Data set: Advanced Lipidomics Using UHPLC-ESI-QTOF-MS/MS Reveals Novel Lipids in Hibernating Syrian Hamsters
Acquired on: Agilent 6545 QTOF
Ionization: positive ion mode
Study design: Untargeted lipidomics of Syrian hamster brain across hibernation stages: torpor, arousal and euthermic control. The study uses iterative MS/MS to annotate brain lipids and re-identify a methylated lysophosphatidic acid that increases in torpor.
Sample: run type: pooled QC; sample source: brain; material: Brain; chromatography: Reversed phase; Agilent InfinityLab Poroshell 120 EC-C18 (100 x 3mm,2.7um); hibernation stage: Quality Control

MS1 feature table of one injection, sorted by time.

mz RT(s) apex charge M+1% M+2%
548.296 175 6.4e3 1 33 -
570.278 175 3.5e3 1 26 -
574.288 175 3.2e3 1 34 -
592.260 175 2.1e3 - - -
493.340 175 1.9e3 - - -
674.462 175 1.4e3 1 41 -
304.263 175 1.2e3 - - -
674.262 175 1.1e3 - - -
715.490 175 1.0e3 - - -
656.291 175 1.0e3 - - -
435.285 176 3.7e3 - - -
410.374 176 1.9e3 1 26 -
511.359 176 1.5e3 - - -
315.253 176 1.3e3 - - -
331.284 176 8.2e2 - - -
515.320 177 1.0e3 - - -
403.285 178 3.2e3 - - -
441.240 178 3.1e3 - - -
300.289 178 3.0e3 1 20 -
391.304 178 1.8e3 1 33 -
311.236 178 1.3e3 - - -
309.290 179 1.2e3 - - -
427.379 179 1.1e3 - - -
435.333 180 8.1e3 1 32 10
461.359 180 2.6e3 1 39 -
660.423 180 1.5e3 - - -
128.954 181 6.8e3 - - -
548.371 181 4.7e3 1 27 -
457.318 181 2.6e3 1 24 -
552.329 181 1.8e3 1 34 -
343.263 182 1.3e3 - - -
445.637 182 1.1e3 3 76 -
361.273 182 9.0e2 - - -
510.355 183 7.5e3 1 33 -
409.329 183 6.8e3 1 27 -
417.240 183 1.9e3 - - -
482.361 183 1.5e3 1 31 -
344.262 183 1.5e3 - - -
385.271 183 1.1e3 - - -
287.236 183 9.5e2 - - -
468.389 184 5.1e3 1 30 11
396.311 184 4.2e3 - - -
477.355 184 3.4e3 1 27 -
379.284 184 3.2e3 1 26 -
419.301 184 2.5e3 - - -
441.284 184 1.5e3 - - -
667.950 184 1.1e3 2 75 -
431.313 184 1.1e3 - - -
345.278 185 4.8e3 1 31 -
482.262 185 4.7e3 1 25 -
395.305 185 2.6e3 - - -
423.336 185 1.8e3 - - -
502.385 185 1.4e3 - - -
564.265 185 1.3e3 - - -
716.551 185 1.1e3 - - -
383.216 185 8.4e2 - - -
506.324 186 3.0e3 - - -
412.389 186 1.4e3 1 34 -
676.382 186 1.2e3 - - -
421.346 187 1.6e3 - - -
422.347 187 1.0e3 - - -
419.275 187 8.3e2 - - -
468.309 188 3.3e3 1 28 -
385.379 188 1.5e3 1 37 -
672.524 188 1.4e3 1 52 -
313.251 188 9.1e2 - - -
490.289 188 8.4e2 - - -
519.399 188 8.2e2 - - -
440.313 189 2.7e3 - - -
507.328 189 1.1e3 - - -
435.267 189 1.1e3 - - -
462.290 189 9.2e2 - - -
286.274 190 4.6e3 1 22 -
326.305 190 3.4e3 - - -
308.294 190 8.9e2 - - -
358.343 191 5.2e3 1 26 -
508.376 191 1.8e3 - - -
322.271 191 1.8e3 - - -
536.371 191 1.5e3 1 32 -
628.499 192 2.0e3 1 40 -
508.277 193 8.4e3 1 27 -
435.287 193 4.3e3 1 31 -
511.350 193 2.1e3 - - -
590.280 193 1.9e3 - - -
696.225 193 1.4e3 - - -
350.305 193 1.3e3 1 37 -
350.326 193 1.2e3 - - -
530.260 193 1.0e3 - - -
426.368 193 1.0e3 - - -
380.337 194 2.2e3 - - -
522.364 194 1.5e3 - - -
584.473 195 2.6e3 - - -
416.348 195 1.4e3 - - -
437.352 196 1.3e3 - - -
601.474 196 9.9e2 - - -
361.223 196 8.6e2 - - -
412.389 197 7.1e3 1 24 -
546.353 197 3.7e3 1 25 -
395.305 197 3.0e3 1 22 -
409.320 197 2.7e3 1 25 -
582.423 197 2.6e3 1 45 -
443.305 197 2.5e3 1 38 -
409.230 197 2.5e3 - - -
429.290 197 2.3e3 1 27 -
457.321 197 2.0e3 1 31 59
327.227 197 1.9e3 1 21 -
527.435 197 1.8e3 - - -
354.336 197 1.4e3 - - -
423.337 198 2.3e3 - - -
317.247 198 1.8e3 1 26 -
388.317 198 1.7e3 1 29 -
256.264 198 1.2e3 - - -
366.311 198 1.2e3 - - -
422.349 198 1.0e3 - - -
206.914 198 7.6e2 - - -
540.446 199 4.3e3 1 35 -
427.303 199 2.2e3 - - -
387.311 199 1.5e3 - - -
377.242 199 1.3e3 - - -
463.375 199 8.9e2 - - -
491.384 200 1.3e3 - - -
459.246 200 9.4e2 - - -
435.322 201 1.3e3 - - -
504.306 202 6.0e3 1 32 -
496.420 202 4.9e3 1 35 -
348.287 202 3.8e3 1 28 -
526.288 202 3.1e3 1 35 -
341.304 202 1.7e3 - - -
395.356 202 1.2e3 - - -
608.290 202 8.6e2 - - -
357.311 203 6.3e3 1 25 -
397.353 203 5.8e3 1 32 -
550.387 203 4.6e3 1 42 -
339.301 203 2.9e3 1 27 -
608.390 203 1.5e3 1 38 -
1279.777 203 8.1e2 1 86 -
640.393 204 6.1e3 2 66 -
313.274 204 3.2e3 - - -
370.370 204 1.5e3 - - -
622.407 204 1.4e3 1 39 -
427.389 204 1.4e3 - - -
615.486 204 9.7e2 - - -
727.601 205 4.3e3 1 45 -
683.543 205 4.0e3 - - -
369.240 205 3.0e3 - - -
328.320 205 2.8e3 1 26 -
434.374 206 5.6e3 - - -
452.394 206 5.0e3 - - -
526.431 206 4.8e3 - - -
376.321 206 3.7e3 - - -
435.377 206 2.8e3 1 18 -
377.327 206 2.2e3 1 28 -
427.281 206 1.4e3 - - -
286.274 207 3.8e3 1 26 -
532.339 207 2.8e3 1 42 -
566.345 207 1.6e3 - - -
318.279 207 1.4e3 - - -
558.354 207 9.4e2 - - -
392.327 208 4.7e3 1 32 -
628.356 208 3.6e3 1 29 -
588.341 208 7.7e2 - - -
530.321 209 2.4e3 1 28 -
580.360 209 1.7e3 1 33 -
552.303 209 1.4e3 - - -
385.351 209 8.7e2 - - -
452.313 210 2.4e3 - - -
408.368 211 3.7e3 1 28 -
439.382 211 1.8e3 1 32 -
600.402 211 1.5e3 - - -
449.394 211 8.5e2 - - -
395.305 212 2.8e3 1 25 -
726.603 212 2.3e3 - - -
355.273 212 1.6e3 - - -
327.301 212 1.1e3 - - -
963.640 213 7.1e3 1 48 -
691.529 213 6.7e3 1 44 -
608.290 213 4.5e3 1 29 -
540.377 213 4.1e3 1 34 -
464.314 213 3.7e3 - - -
749.476 213 3.6e3 1 50 18
985.622 213 3.2e3 - - -
239.237 213 2.9e3 - - -
714.236 213 2.8e3 1 31 -
435.266 213 2.4e3 1 25 -
429.253 213 2.1e3 1 34 -
690.531 213 1.9e3 - - -
568.276 213 1.7e3 - - -
611.266 213 1.3e3 - - -
624.265 213 1.3e3 - - -
548.271 213 1.3e3 - - -
520.279 213 1.2e3 - - -
707.501 213 1.1e3 1 43 -
796.239 213 1.0e3 - - -
542.261 213 9.9e2 - - -
511.255 213 9.6e2 - - -
646.248 213 9.5e2 - - -
610.264 213 7.6e2 - - -
608.439 214 2.8e3 1 30 -
572.369 214 2.7e3 - - -
572.452 214 1.3e3 - - -
333.299 214 1.1e3 - - -
634.285 214 1.1e3 - - -
451.234 214 8.4e2 - - -
415.274 214 7.9e2 - - -
369.240 215 6.1e3 1 23 12
683.543 215 5.1e3 1 42 -
724.966 215 3.5e3 2 99 -
437.303 215 2.4e3 - - -
483.409 215 2.0e3 - - -
364.342 215 1.3e3 - - -
495.356 215 1.0e3 - - -
558.355 216 3.2e3 - - -
483.647 216 2.2e3 3 67 -
470.399 216 9.2e2 - - -
642.514 216 8.2e2 - - -
373.354 217 1.3e3 1 40 -
283.274 218 1.4e3 - - -
389.397 218 1.1e3 - - -
674.439 218 8.5e2 - - -
530.322 219 6.5e3 1 28 -
552.303 219 3.3e3 - - -
634.305 219 9.0e2 - - -
598.488 220 8.0e2 - - -
438.379 221 5.5e3 - - -
379.282 222 7.9e3 1 25 -
388.394 222 3.2e3 - - -
395.256 222 2.0e3 - - -
357.301 222 9.9e2 - - -
374.326 222 7.8e2 - - -
632.392 224 1.9e3 1 36 -
172.115 224 1.3e3 - - -
554.461 224 1.2e3 1 42 -
312.362 224 1.1e3 - - -
646.408 224 8.8e2 - - -
309.289 225 1.0e3 - - -
242.284 225 8.9e2 - - -
453.398 226 1.4e3 - - -
399.364 226 1.2e3 - - -
510.434 227 1.4e3 - - -
688.454 227 1.3e3 1 34 -
580.360 227 1.0e3 - - -
508.376 228 9.9e2 - - -
391.349 229 1.8e3 - - -
367.276 229 7.6e2 - - -
195.122 230 2.9e3 - - -
310.311 230 8.0e2 - - -
328.321 231 2.1e3 - - -
532.366 232 6.5e3 1 38 -
474.312 232 2.0e3 1 41 -
646.407 232 1.9e3 - - -
538.386 232 1.5e3 - - -
405.368 232 1.3e3 - - -
352.321 232 9.5e2 - - -
534.356 233 2.2e3 1 42 -
575.420 233 1.4e3 - - -
510.293 234 6.5e3 1 32 -
592.296 234 1.8e3 1 33 -
698.240 234 7.9e2 - - -
424.282 235 9.8e2 - - -
228.196 236 8.0e3 1 13 -
408.308 236 4.3e3 - - -
244.190 236 2.8e3 - - -
226.181 236 1.6e3 - - -
496.340 236 1.1e3 - - -
250.178 236 1.0e3 - - -
344.352 236 8.2e2 - - -
367.282 237 4.3e3 - - -
383.257 237 1.0e3 - - -
345.300 237 8.2e2 - - -
142.123 238 6.8e3 - - -
443.305 239 2.9e3 1 31 -
423.336 239 2.6e3 - - -
492.345 239 2.2e3 - - -
457.320 239 2.2e3 1 32 -
411.246 239 2.2e3 - - -
415.274 239 9.8e2 - - -
128.107 240 6.6e3 - - -
395.305 240 3.6e3 1 19 -
409.320 240 3.1e3 1 25 -
429.289 240 2.6e3 1 23 -
601.436 240 2.3e3 - - -
437.352 240 1.5e3 - - -
443.344 240 1.1e3 - - -
230.957 240 1.0e3 - - -
830.552 240 9.0e2 1 68 -
543.383 240 8.0e2 - - -
328.321 241 7.7e3 1 24 -
156.138 241 4.6e3 - - -
521.658 241 2.9e3 3 95 -
846.546 241 1.2e3 1 49 -
781.982 242 4.9e3 2 92 -
386.376 242 2.7e3 - - -
314.305 243 1.9e3 - - -
400.375 243 1.2e3 - - -
552.403 243 8.8e2 - - -
355.368 243 8.3e2 - - -
327.381 245 8.2e2 - - -
455.335 246 3.7e3 1 30 -
385.379 246 2.8e3 - - -
456.404 246 2.6e3 1 36 -
450.378 246 1.4e3 - - -
519.379 246 1.1e3 - - -
399.318 247 1.5e3 - - -
456.286 247 1.0e3 - - -
354.336 248 2.1e3 1 22 -
412.389 248 2.0e3 - - -
866.554 249 2.2e3 2 86 -
578.040 249 2.0e3 3 104 -
284.295 249 1.4e3 - - -
510.355 249 9.8e2 - - -
637.470 249 8.7e2 - - -
363.287 250 5.8e3 - - -
371.163 250 8.8e2 - - -
394.352 251 3.9e3 - - -
702.535 251 1.1e3 - - -
615.456 251 8.2e2 2 63 -
739.605 252 8.2e3 1 49 -
397.271 252 5.5e3 - - -
359.316 252 5.3e3 - - -
341.305 252 5.1e3 - - -
190.942 252 2.5e3 - - -
182.165 252 1.1e3 - - -
214.253 252 1.1e3 - - -
148.954 252 1.1e3 - - -
466.367 252 7.7e2 - - -
783.663 253 3.0e3 - - -
395.305 253 2.7e3 - - -
400.345 253 8.9e2 - - -
382.440 254 7.2e3 1 35 7
365.302 254 4.5e3 - - -
552.402 254 4.1e3 1 40 -
458.398 254 7.5e2 - - -
525.426 255 2.5e3 - - -
512.478 255 1.5e3 - - -
571.430 255 9.1e2 - - -
310.311 255 8.4e2 - - -
178.131 256 9.2e2 - - -
270.315 256 8.1e2 - - -
340.393 257 3.5e3 1 29 -
151.096 257 1.6e3 - - -
455.384 258 5.2e3 - - -
369.384 258 3.8e3 - - -
578.418 258 2.9e3 1 36 -
360.289 258 2.2e3 - - -
510.355 258 2.1e3 1 33 -
372.346 258 1.7e3 - - -
573.411 258 1.4e3 1 34 -
1080.797 258 8.6e2 1 56 -
414.357 258 8.4e2 - - -
439.341 259 6.7e3 1 29 -
409.320 259 2.6e3 - - -
314.305 259 2.0e3 - - -
188.968 259 1.8e3 - - -
397.331 259 1.5e3 - - -
529.232 259 1.5e3 - - -
747.591 260 5.6e3 1 53 -
463.303 260 3.0e3 1 21 -
267.268 260 2.6e3 - - -
457.285 260 2.4e3 1 27 -
279.159 260 2.1e3 - - -
106.966 260 2.0e3 - - -
742.634 260 1.6e3 - - -
769.572 260 1.5e3 1 58 -
539.286 260 1.4e3 - - -
746.594 260 1.3e3 - - -
140.068 260 1.2e3 - - -
113.133 260 1.0e3 - - -
815.590 260 9.9e2 - - -
167.034 260 9.7e2 - - -
821.515 260 9.7e2 - - -
545.304 260 9.4e2 - - -
268.998 260 9.2e2 - - -
653.223 260 8.9e2 - - -
1036.771 260 8.8e2 1 57 -
292.959 260 8.6e2 - - -
109.101 260 7.9e2 - - -
397.271 261 7.5e3 1 29 14
805.539 261 5.7e3 1 60 21
783.663 261 4.9e3 1 49 15
485.283 261 9.4e2 - - -
536.371 262 3.7e3 1 34 -
395.305 262 3.0e3 1 26 -
423.338 262 2.6e3 - - -
782.665 262 1.2e3 - - -
992.744 262 1.1e3 - - -
558.352 262 1.0e3 - - -
196.181 262 9.3e2 - - -
367.336 263 3.1e3 1 38 -
481.399 263 3.1e3 - - -
385.346 263 1.3e3 - - -
178.126 263 8.8e2 - - -
407.313 264 2.7e3 - - -
259.190 264 1.5e3 - - -
401.384 264 1.4e3 - - -
311.306 264 1.3e3 - - -
101.060 264 9.3e2 - - -
429.369 265 4.8e3 - - -
393.297 265 3.2e3 1 24 -
461.399 265 2.7e3 1 27 -
814.523 265 1.2e3 - - -
